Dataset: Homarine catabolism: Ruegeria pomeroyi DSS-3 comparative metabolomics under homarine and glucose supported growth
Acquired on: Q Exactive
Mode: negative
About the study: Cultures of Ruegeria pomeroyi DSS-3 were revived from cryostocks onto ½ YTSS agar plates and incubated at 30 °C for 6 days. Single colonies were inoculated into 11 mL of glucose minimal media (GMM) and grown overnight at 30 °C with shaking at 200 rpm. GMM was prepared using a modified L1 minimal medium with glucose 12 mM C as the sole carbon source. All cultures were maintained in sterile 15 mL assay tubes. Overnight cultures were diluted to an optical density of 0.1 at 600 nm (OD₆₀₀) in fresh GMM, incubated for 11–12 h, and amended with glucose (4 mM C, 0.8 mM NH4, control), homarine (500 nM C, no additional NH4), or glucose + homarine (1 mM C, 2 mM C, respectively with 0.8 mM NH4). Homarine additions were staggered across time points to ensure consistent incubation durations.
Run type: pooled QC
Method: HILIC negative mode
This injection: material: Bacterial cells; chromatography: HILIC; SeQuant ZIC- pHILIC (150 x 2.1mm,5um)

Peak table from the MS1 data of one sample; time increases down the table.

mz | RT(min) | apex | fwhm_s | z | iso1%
61.014 | 14.87 | 7.1e4 | 7 | - | -
151.062 | 14.87 | 5.1e4 | 16 | - | -
85.039 | 14.87 | 3.8e4 | 22 | - | -
146.024 | 14.87 | 3.1e4 | 23 | - | -
162.030 | 14.87 | 3.0e4 | 7 | - | -
210.078 | 14.92 | 6.1e4 | 23 | - | -
61.003 | 14.92 | 4.1e4 | 13 | - | -
156.056 | 14.92 | 3.8e4 | 30 | - | -
199.073 | 14.92 | 3.0e4 | 25 | - | -
77.968 | 14.93 | 3.6e4 | 56 | - | -
72.992 | 14.95 | 3.2e4 | 23 | - | -
175.024 | 14.97 | 8.1e4 | 11 | - | -
213.089 | 14.97 | 3.8e4 | 11 | - | -
84.989 | 14.98 | 3.3e4 | 35 | - | -
99.055 | 15.01 | 2.9e4 | 16 | - | -
141.965 | 15.03 | 3.0e4 | 24 | - | -
192.972 | 15.06 | 3.0e4 | 12 | - | -
115.002 | 15.09 | 4.1e4 | 91 | - | -
173.957 | 15.13 | 7.1e4 | 61 | - | -
101.034 | 15.13 | 3.9e4 | 33 | - | -
210.059 | 15.14 | 6.9e4 | 18 | - | -
156.894 | 15.14 | 4.5e4 | 21 | - | -
156.939 | 15.14 | 3.3e4 | 68 | - | -
166.957 | 15.14 | 3.0e4 | 25 | - | -
240.871 | 15.16 | 2.0e5 | 21 | - | -
238.870 | 15.16 | 1.3e5 | 20 | - | -
239.871 | 15.16 | 7.7e4 | 21 | - | -
236.870 | 15.16 | 6.9e4 | 22 | - | -
128.009 | 15.16 | 3.6e4 | 16 | - | -
82.960 | 15.16 | 3.6e4 | 19 | - | -
159.893 | 15.17 | 5.0e4 | 21 | - | -
192.910 | 15.17 | 3.5e4 | 33 | - | -
158.892 | 15.17 | 3.4e4 | 18 | - | -
103.039 | 15.17 | 3.3e4 | 28 | - | -
141.030 | 15.17 | 3.0e4 | 12 | - | -
61.036 | 15.19 | 1.1e5 | 11 | - | -
234.872 | 15.19 | 1.1e5 | 18 | - | -
162.893 | 15.19 | 5.8e4 | 21 | - | -
194.905 | 15.21 | 2.2e5 | 110 | - | -
242.873 | 15.21 | 7.3e4 | 22 | - | -
227.297 | 15.21 | 4.0e4 | 33 | - | -
157.011 | 15.21 | 3.4e4 | 11 | - | -
237.871 | 15.22 | 1.3e5 | 21 | - | -
338.895 | 15.22 | 5.0e4 | 13 | - | -
61.026 | 15.22 | 3.9e4 | 9 | - | -
173.977 | 15.22 | 3.6e4 | 49 | - | -
144.974 | 15.22 | 3.0e4 | 15 | - | -
160.892 | 15.24 | 5.6e4 | 18 | - | -
158.035 | 15.24 | 3.8e4 | 12 | - | -
132.983 | 15.25 | 2.4e5 | 45 | - | -
78.958 | 15.27 | 4.6e4 | 6 | - | -
61.004 | 15.29 | 4.0e4 | 10 | - | -
133.051 | 15.30 | 2.0e5 | 11 | - | -
232.084 | 15.30 | 3.7e4 | 6 | - | -
128.009 | 15.30 | 3.3e4 | 120 | - | -
134.035 | 15.32 | 2.8e5 | 13 | - | -
214.081 | 15.32 | 7.9e4 | 8 | - | -
113.034 | 15.32 | 7.6e4 | 24 | - | -
164.065 | 15.32 | 3.9e4 | 18 | - | -
199.073 | 15.32 | 3.6e4 | 6 | - | -
137.054 | 15.32 | 3.3e4 | 10 | - | -
239.105 | 15.32 | 3.2e4 | 5 | - | -
61.026 | 15.33 | 4.3e4 | 26 | - | -
176.057 | 15.33 | 3.3e4 | 8 | - | -
191.975 | 15.33 | 3.2e4 | 7 | - | -
162.959 | 15.33 | 3.2e4 | 88 | - | -
213.088 | 15.35 | 4.4e4 | 16 | - | -
94.040 | 15.35 | 3.5e4 | 12 | - | -
241.084 | 15.35 | 3.0e4 | 9 | - | -
243.100 | 15.38 | 3.8e4 | 22 | - | -
82.048 | 15.38 | 3.8e4 | 80 | - | -
135.019 | 15.38 | 3.7e4 | 10 | - | -
61.017 | 15.40 | 5.7e4 | 7 | - | -
242.904 | 15.40 | 3.3e4 | 43 | - | -
97.003 | 15.41 | 3.2e4 | 14 | - | -
211.073 | 15.41 | 3.1e4 | 22 | - | -
154.946 | 15.46 | 2.3e5 | 104 | - | -
134.035 | 15.46 | 2.0e5 | 6 | - | -
98.948 | 15.46 | 1.8e5 | 131 | - | -
118.941 | 15.46 | 1.8e5 | 9 | - | -
98.955 | 15.46 | 1.6e5 | 4 | - | -
232.924 | 15.46 | 9.0e4 | 6 | - | -
143.914 | 15.46 | 8.2e4 | 8 | - | -
72.992 | 15.48 | 4.3e4 | 32 | - | -
227.300 | 15.48 | 3.3e4 | 9 | - | -
61.003 | 15.49 | 5.3e4 | 6 | - | -
78.966 | 15.49 | 3.4e4 | 18 | - | -
204.089 | 15.51 | 5.5e4 | 11 | - | -
122.966 | 15.51 | 3.9e4 | 72 | - | -
239.140 | 15.51 | 3.1e4 | 62 | - | -
89.023 | 15.52 | 4.3e4 | 105 | - | -
115.006 | 15.52 | 4.2e4 | 127 | - | -
188.093 | 15.56 | 3.3e4 | 39 | - | -
103.039 | 15.56 | 3.0e4 | 46 | - | -
235.121 | 15.57 | 4.7e4 | 77 | - | -
227.296 | 15.59 | 3.4e4 | 9 | - | -
157.011 | 15.65 | 3.1e4 | 13 | - | -
108.019 | 15.67 | 1.6e5 | 40 | - | -
185.082 | 15.67 | 6.5e4 | 13 | - | -
158.035 | 15.67 | 3.4e4 | 8 | - | -
